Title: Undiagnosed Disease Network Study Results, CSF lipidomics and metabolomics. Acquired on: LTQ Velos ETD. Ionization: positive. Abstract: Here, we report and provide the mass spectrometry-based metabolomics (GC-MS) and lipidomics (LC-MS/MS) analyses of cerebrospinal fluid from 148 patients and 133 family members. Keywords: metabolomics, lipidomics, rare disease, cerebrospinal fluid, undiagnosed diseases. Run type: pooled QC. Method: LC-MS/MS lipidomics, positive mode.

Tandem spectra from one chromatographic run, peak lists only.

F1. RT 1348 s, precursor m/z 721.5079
strong (>30%): 185.079 184.073 105.867
medium (5-30%): 666.377 649.497 564.675 361.059 94.031

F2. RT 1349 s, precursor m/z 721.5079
strong (>30%): 704.446 703.621 685.543 661.519 636.351
medium (5-30%): 702.629 663.565 662.754 647.478 609.317 572.005 545.479 535.346 531.341

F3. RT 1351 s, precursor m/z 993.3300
strong (>30%): 975.632 974.750 908.449
medium (5-30%): 976.770 935.701 934.906 913.707 907.441 889.100 853.624 796.763 795.699 763.531 442.375

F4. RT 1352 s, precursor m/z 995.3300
strong (>30%): 977.632 959.446 934.674 863.526 741.679 399.361
medium (5-30%): 958.635 944.619 933.661 921.454 885.146 509.253 506.579 439.418

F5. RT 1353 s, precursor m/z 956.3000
strong (>30%): 239.077 238.081 237.080
medium (5-30%): 240.078 223.065 163.061
weak (<5%): 313.096

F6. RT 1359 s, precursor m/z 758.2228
strong (>30%): 415.038 359.029 355.071 341.019 299.062 281.052 221.085 149.045
medium (5-30%): 429.090 344.977 326.967 239.095 225.043 147.066

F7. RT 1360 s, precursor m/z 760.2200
strong (>30%): 417.035 415.037 359.029 355.070 343.016 342.019 341.018 299.062 283.049 282.052 281.052 221.085 184.074 149.045

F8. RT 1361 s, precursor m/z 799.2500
strong (>30%): 184.074

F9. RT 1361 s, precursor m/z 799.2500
strong (>30%): 184.024
medium (5-30%): 781.746 739.632
weak (<5%): 547.394

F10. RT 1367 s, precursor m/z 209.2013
strong (>30%): 191.087 182.216 167.047 149.031 139.082
medium (5-30%): 192.193 181.074 168.128 163.101 153.184 152.193

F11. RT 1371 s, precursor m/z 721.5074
strong (>30%): 704.509 703.593 663.450 661.461 636.304
medium (5-30%): 702.758 689.690 686.652 685.461 665.404 647.287 637.051 595.469 591.430

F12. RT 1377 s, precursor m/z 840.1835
strong (>30%): 782.132 481.657
medium (5-30%): 775.547 764.121 736.090 657.573 656.568 634.587 482.659 480.653 184.074 162.143 146.982
weak (<5%): 780.562

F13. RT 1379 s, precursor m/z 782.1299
strong (>30%): 481.657
medium (5-30%): 782.132 482.660 480.651 162.143
weak (<5%): 736.089

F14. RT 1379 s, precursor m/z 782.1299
strong (>30%): 736.114
medium (5-30%): 764.161 481.698

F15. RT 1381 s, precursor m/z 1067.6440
strong (>30%): 955.520 899.458 843.396
medium (5-30%): 1011.584 787.332

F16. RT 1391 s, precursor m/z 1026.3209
strong (>30%): 977.329
medium (5-30%): 976.524 237.086
weak (<5%): 755.252

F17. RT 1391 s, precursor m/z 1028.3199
strong (>30%): 237.080
medium (5-30%): 311.099 239.076 238.080 223.064
weak (<5%): 207.069 163.061

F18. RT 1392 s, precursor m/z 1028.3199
strong (>30%): 979.266 978.551
medium (5-30%): 977.772 237.060

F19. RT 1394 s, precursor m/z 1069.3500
strong (>30%): 1013.578 1012.674 788.475
medium (5-30%): 1051.527 1011.480 957.555 907.472 885.657 860.536 787.485 785.447 784.464 760.638 759.355

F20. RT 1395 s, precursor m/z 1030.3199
strong (>30%): 981.200 980.346
weak (<5%): 979.182 237.083

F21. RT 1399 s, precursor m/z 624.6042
strong (>30%): 615.690 606.559 566.664 564.397
medium (5-30%): 607.552 588.530 568.613 567.547 550.349 536.893 384.432 383.332 216.238 169.133

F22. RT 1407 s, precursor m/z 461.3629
strong (>30%): 307.150 303.064 289.130 155.082 141.115 99.068 85.085
medium (5-30%): 452.768 443.292 401.208 321.184 288.349 148.996 113.078

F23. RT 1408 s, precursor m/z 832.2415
strong (>30%): 355.071 341.019 281.052 221.085 149.045
medium (5-30%): 415.038 400.986 359.029 299.062 285.010 267.000 239.096 225.044 147.066

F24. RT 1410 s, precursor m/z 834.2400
strong (>30%): 355.071 221.085 184.074
medium (5-30%): 417.035 357.069 356.072 341.019 299.063 285.010 283.049 282.051 281.052 225.044 149.045

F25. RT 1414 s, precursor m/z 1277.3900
strong (>30%): 1260.322 1259.471 1219.936 1218.986 1193.047 1192.404
medium (5-30%): 1242.220 1241.438 1221.079 1218.083 1217.046 1214.568 1171.458 1158.941

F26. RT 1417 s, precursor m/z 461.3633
strong (>30%): 321.203 307.161 303.070 289.140 155.107 141.083 99.121 85.122
medium (5-30%): 452.764 443.221 401.296 149.003 113.143 83.115

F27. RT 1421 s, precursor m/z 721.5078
strong (>30%): 704.572 703.569 702.570 663.352 662.519 661.433 636.358 410.378
medium (5-30%): 691.532 685.536 659.222 647.537 591.244 337.356

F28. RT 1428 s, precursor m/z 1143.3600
strong (>30%): 1134.830 1107.802 1099.814 1085.225 1082.950 993.529 967.852 831.210
medium (5-30%): 1125.751 1083.738 1080.800 1033.848 1028.930 726.083

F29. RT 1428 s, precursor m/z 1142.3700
strong (>30%): 1125.755 1124.765 1123.843 1119.930 1103.833 1098.094 924.404 820.750 757.681 753.582 633.407 527.422
medium (5-30%): 942.603 591.356

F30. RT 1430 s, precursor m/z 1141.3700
strong (>30%): 1123.676 1056.110 797.377
medium (5-30%): 1109.640 1098.645 1081.808 1080.778 1040.185 968.984 908.885 855.848 813.698 654.851 311.264

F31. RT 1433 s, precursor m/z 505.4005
strong (>30%): 497.119 487.559
medium (5-30%): 488.399 461.128 447.292 445.278 420.825 417.334

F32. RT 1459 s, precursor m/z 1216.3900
strong (>30%): 1198.523 1166.216 1157.336 1142.132 1134.719 1131.797 1112.946 1108.506 770.362 709.361
medium (5-30%): 1158.275 1155.893 1119.027 749.792

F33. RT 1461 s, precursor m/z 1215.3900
strong (>30%): 1197.866 1154.863 1130.048 853.306
medium (5-30%): 1196.935 1183.005 1179.540 1157.945 1157.084 1156.226 1081.592 841.631 653.722 584.527

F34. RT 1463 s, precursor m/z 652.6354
strong (>30%): 635.368 634.625 311.271 297.184
medium (5-30%): 622.369 617.380 616.564 595.392 594.711 593.844 592.592 567.940 384.369 309.229

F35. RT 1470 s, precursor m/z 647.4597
strong (>30%): 647.461
medium (5-30%): 441.293 347.179
weak (<5%): 592.403 591.399 442.297 403.241 385.231 348.182 291.115 189.165 147.117

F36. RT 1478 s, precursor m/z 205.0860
strong (>30%): 205.087
medium (5-30%): 163.113

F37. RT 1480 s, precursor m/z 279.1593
strong (>30%): 149.024

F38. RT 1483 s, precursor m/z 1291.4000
strong (>30%): 1273.621 1272.588 1247.705 1245.504 1232.837 1231.693 1224.818 1217.302 1175.381 1172.595 1157.833 1105.479 941.713 912.688

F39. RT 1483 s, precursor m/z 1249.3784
strong (>30%): 237.080
medium (5-30%): 1075.371 989.682 558.024 393.278 311.099 239.077 238.080 223.064 212.913
weak (<5%): 810.460 721.091 512.321 218.865

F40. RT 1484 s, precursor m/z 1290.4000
strong (>30%): 1272.011 1260.022 1249.879 1237.959 1236.035 1230.627 1227.915 893.012 863.714 487.190 437.275
medium (5-30%): 1205.256 1178.358 975.889

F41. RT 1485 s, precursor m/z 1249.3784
strong (>30%): 237.080
medium (5-30%): 238.081 223.063 207.067 163.061
weak (<5%): 1156.102 1154.859 743.960 733.024 267.013 237.790 92.902

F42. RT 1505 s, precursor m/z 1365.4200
strong (>30%): 1347.733 1347.011 1297.732 1277.233 1248.546 1241.135 1213.452 1086.151 1084.141 1032.591 889.704
medium (5-30%): 1280.173 1251.440 1079.719

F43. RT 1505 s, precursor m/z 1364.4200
strong (>30%): 1347.196 1345.828 1248.129 483.096
medium (5-30%): 1309.383 1306.996 1303.504 1290.272 1214.656 1175.229 1174.527 1135.850 1108.273 576.540

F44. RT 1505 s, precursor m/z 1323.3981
strong (>30%): 237.080
medium (5-30%): 311.099 238.081 223.064 207.070 163.061
weak (<5%): 281.054 225.044

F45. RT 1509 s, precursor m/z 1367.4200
strong (>30%): 1349.057 1316.813 1307.056 1305.765 1289.748 1282.460 1245.673 1209.051 1206.061 1047.315 869.265 832.833 721.617 692.938

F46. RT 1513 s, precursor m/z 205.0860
strong (>30%): 205.087
medium (5-30%): 145.098

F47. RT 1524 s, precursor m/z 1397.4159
strong (>30%): 237.080
medium (5-30%): 239.076 238.080 225.045 223.064 207.069 163.060
weak (<5%): 221.089

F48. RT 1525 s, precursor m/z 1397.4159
strong (>30%): 237.080
medium (5-30%): 311.099 238.080 223.064 207.070

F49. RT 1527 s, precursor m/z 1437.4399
strong (>30%): 1421.636 1420.146 1419.503 1418.734 1400.286 1382.974 1378.050 1352.530 715.345 619.271
medium (5-30%): 1405.836 1376.203 1371.042 1217.669

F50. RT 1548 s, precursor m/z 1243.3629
strong (>30%): 1227.052 1225.962
medium (5-30%): 1235.797 1218.045 1209.024 1207.928 1189.114 1186.549 1184.012 1158.928 1144.672 1126.404 879.955 819.138

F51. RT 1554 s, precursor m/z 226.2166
strong (>30%): 226.215 167.141 166.090 141.177 100.122 86.121
medium (5-30%): 209.141 208.213 180.131 168.148 155.171 150.124 140.126 123.135

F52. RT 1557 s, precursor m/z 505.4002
strong (>30%): 497.452 496.831 488.264 487.329 447.153 252.982
medium (5-30%): 496.111 449.258 446.019 445.194 421.094 420.092 417.464 266.993

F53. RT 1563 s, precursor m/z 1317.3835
strong (>30%): 1300.906 1299.921 1259.760 1258.398 1256.347 1248.120
medium (5-30%): 1309.076 1283.053 1282.441 1242.137 1233.908 1230.330 1034.048 471.213

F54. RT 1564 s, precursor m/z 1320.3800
strong (>30%): 1302.766 1302.123 1284.096 1273.992 1263.037 1262.146 1260.548 1082.062
medium (5-30%): 1312.030 1276.010 1269.269 1257.723 1234.742 617.687

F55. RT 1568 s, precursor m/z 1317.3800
strong (>30%): 1299.909 1298.837
medium (5-30%): 1300.995 1282.352 1281.350 1267.141 1259.886 1258.449 1236.351 1226.815 1200.987 1187.200 1179.399 1103.037

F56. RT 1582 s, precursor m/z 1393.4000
strong (>30%): 1376.721 1376.000 1374.956 1374.060 1359.969 1357.993 1327.944 1297.863 1261.374 968.290 839.669 403.228
medium (5-30%): 1330.050 696.305

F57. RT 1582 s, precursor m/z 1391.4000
strong (>30%): 1373.500 1372.039 1342.920 1337.824 1296.074
medium (5-30%): 1375.062 1374.146 1359.932 1355.833 1330.638 1326.009 1134.681 1056.767 887.299

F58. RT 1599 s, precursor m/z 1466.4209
strong (>30%): 1466.419
medium (5-30%): 1451.012 1450.008 1449.108 1448.144 1432.256 1431.307 1413.314 1406.461 1382.266 1369.791 1324.677 1317.735 1088.624

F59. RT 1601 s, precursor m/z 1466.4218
strong (>30%): 1450.971 1449.192 1448.337
medium (5-30%): 1450.141 1407.325 1406.601 1402.996 1343.341 1216.892 1215.443 1184.076 1166.050 864.168 530.322

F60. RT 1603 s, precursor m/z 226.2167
strong (>30%): 208.077 167.181 166.103 141.171 100.065 86.110
medium (5-30%): 209.177 184.998 184.130 155.183 150.090 127.052 123.090
weak (<5%): 142.148

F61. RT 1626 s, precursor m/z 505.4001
strong (>30%): 497.059 488.297
medium (5-30%): 487.451 469.360 463.267 447.185 445.272 417.214 370.840 281.136 267.042 253.047
weak (<5%): 470.301 269.204

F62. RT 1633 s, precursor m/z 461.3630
strong (>30%): 307.138 303.143 289.111 155.091 141.113 99.072
medium (5-30%): 452.896 444.269 443.368 321.212 302.218 149.093 113.105 83.116

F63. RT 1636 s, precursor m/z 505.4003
strong (>30%): 496.923 488.357 487.390 447.309 253.036
medium (5-30%): 497.585 489.189 464.441 463.227 445.141 421.128 417.105 350.913 281.174

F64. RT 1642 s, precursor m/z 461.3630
strong (>30%): 307.152 303.073 289.067 155.129 141.117 99.080 85.100
medium (5-30%): 443.230 403.059 321.147 148.990 113.092 83.100
weak (<5%): 452.904

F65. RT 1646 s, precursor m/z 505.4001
strong (>30%): 497.447 496.828 488.336 487.457 445.181 252.985
medium (5-30%): 475.024 469.056 459.416 447.144 421.077 415.499 371.069 266.966

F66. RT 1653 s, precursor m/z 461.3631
strong (>30%): 321.203 307.134 303.132 289.085 155.104 141.096 99.098 85.090
medium (5-30%): 452.872 443.200 302.257 149.069 113.110 83.092

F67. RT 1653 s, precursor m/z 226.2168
strong (>30%): 208.131 167.167 166.123 141.068 100.138 86.078
medium (5-30%): 209.183 184.168 169.207 154.139 150.166 126.117 123.093
weak (<5%): 180.155

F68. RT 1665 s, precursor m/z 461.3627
strong (>30%): 307.143 303.107 289.061 141.102 99.116 85.074
medium (5-30%): 443.296 321.223 149.075 113.098
weak (<5%): 452.791 403.156 401.221

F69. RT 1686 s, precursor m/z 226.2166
strong (>30%): 168.153 167.145 166.144 141.120 100.089 86.114
medium (5-30%): 209.148 208.173 184.075 169.094 155.140 140.123
weak (<5%): 180.124

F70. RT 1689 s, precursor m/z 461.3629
strong (>30%): 307.138 303.093 289.105 155.112 141.077 99.080 85.087
medium (5-30%): 443.398 401.176 321.144 148.990 113.096 83.072
weak (<5%): 452.924

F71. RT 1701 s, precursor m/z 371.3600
strong (>30%): 371.359
weak (<5%): 274.260 261.249 260.245 258.228 245.218 244.215 216.183 176.151 162.136 161.134 148.120 147.117 136.120

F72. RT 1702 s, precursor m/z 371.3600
strong (>30%): 288.241 274.262 260.224 259.216 258.220 245.159 244.211 234.227 216.219 204.170 162.101 161.117 136.092 135.093

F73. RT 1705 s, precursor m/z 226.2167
strong (>30%): 226.221 168.214 167.146 166.154 141.126 100.098 86.107
medium (5-30%): 209.180 208.119 180.186 155.189 150.188 140.139 123.161

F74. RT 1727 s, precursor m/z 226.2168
strong (>30%): 208.175 168.148 167.184 166.135 141.102
medium (5-30%): 209.185 185.139 180.154 169.139 150.154 140.082 72.077
weak (<5%): 194.197

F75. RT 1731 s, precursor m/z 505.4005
strong (>30%): 497.104 488.304 487.350 447.277
medium (5-30%): 469.706 464.251 449.162 448.265 446.205 445.283 420.216 417.372 370.788 299.177

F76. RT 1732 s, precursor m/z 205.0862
strong (>30%): 205.086
medium (5-30%): 159.117

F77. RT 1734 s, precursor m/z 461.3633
strong (>30%): 321.177 307.186 303.202 289.099 155.083 141.121 99.079
medium (5-30%): 452.963 443.304 403.269 401.250 149.020 113.130

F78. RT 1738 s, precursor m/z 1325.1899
strong (>30%): 1325.198
medium (5-30%): 1315.350 1313.381 1307.222 1295.222 1207.450 673.918
weak (<5%): 1307.955 1267.950 1265.168 1147.216 1070.952 982.657 674.699

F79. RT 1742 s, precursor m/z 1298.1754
strong (>30%): 1281.006 1279.126 1240.392
medium (5-30%): 1282.088 1280.058 1268.478 1267.081 1239.369 1208.269 1198.056 1048.014 1045.646 1010.453 673.625

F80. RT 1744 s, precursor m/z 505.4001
strong (>30%): 497.041 487.320
medium (5-30%): 489.029 488.273 462.517 447.293 446.383 445.335 420.273 387.249
weak (<5%): 476.353 469.326 448.112

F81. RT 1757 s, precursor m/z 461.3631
strong (>30%): 321.159 307.172 303.079 289.055 155.116 141.094 99.086 85.078
medium (5-30%): 452.871 443.238 403.126 401.243 149.003 83.087

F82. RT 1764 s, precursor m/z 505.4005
strong (>30%): 497.506 496.872 488.395 447.224
medium (5-30%): 487.457 464.258 446.304 445.164 421.077 420.004 389.156 382.720 357.095 283.204

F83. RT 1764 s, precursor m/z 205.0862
strong (>30%): 205.086
medium (5-30%): 162.995

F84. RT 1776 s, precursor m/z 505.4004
strong (>30%): 497.541 496.897 488.407 487.511
medium (5-30%): 486.827 448.132 447.329 446.216 445.181 421.079 420.341 387.231 379.319 253.064

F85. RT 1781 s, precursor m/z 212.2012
strong (>30%): 153.104 152.130 141.132
medium (5-30%): 195.241 194.197 166.175 154.143 140.180 136.155 127.028 126.152 123.137 108.131 57.959

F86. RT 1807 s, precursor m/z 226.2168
strong (>30%): 167.186 166.068 141.184 100.121 86.111
medium (5-30%): 208.215 184.067 180.145 169.218 168.178 155.193 150.161 123.147
weak (<5%): 98.030

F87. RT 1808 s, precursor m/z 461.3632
strong (>30%): 321.191 307.182 303.083 289.053 155.132 141.105 99.131 85.115
medium (5-30%): 452.820 443.217 403.152 401.245 149.021 113.115

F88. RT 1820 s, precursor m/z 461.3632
strong (>30%): 307.170 303.163 289.042 155.128 141.106 99.097 85.118
medium (5-30%): 443.272 403.227 401.177 321.175 149.055 113.150 83.090

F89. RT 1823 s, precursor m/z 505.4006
strong (>30%): 496.924
medium (5-30%): 497.919 488.310 487.296 447.149 446.228 445.111 370.966 320.155
weak (<5%): 363.400

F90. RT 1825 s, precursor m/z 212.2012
strong (>30%): 153.133 152.095 141.158 100.128 72.099
medium (5-30%): 195.207 194.159 170.205 155.175 140.181 127.094 126.134 123.134 108.125

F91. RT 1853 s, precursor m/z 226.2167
strong (>30%): 208.112 167.097 166.061 141.066 100.125 86.083
medium (5-30%): 209.166 184.102 169.194 168.185 150.104 123.152
weak (<5%): 127.091 126.164
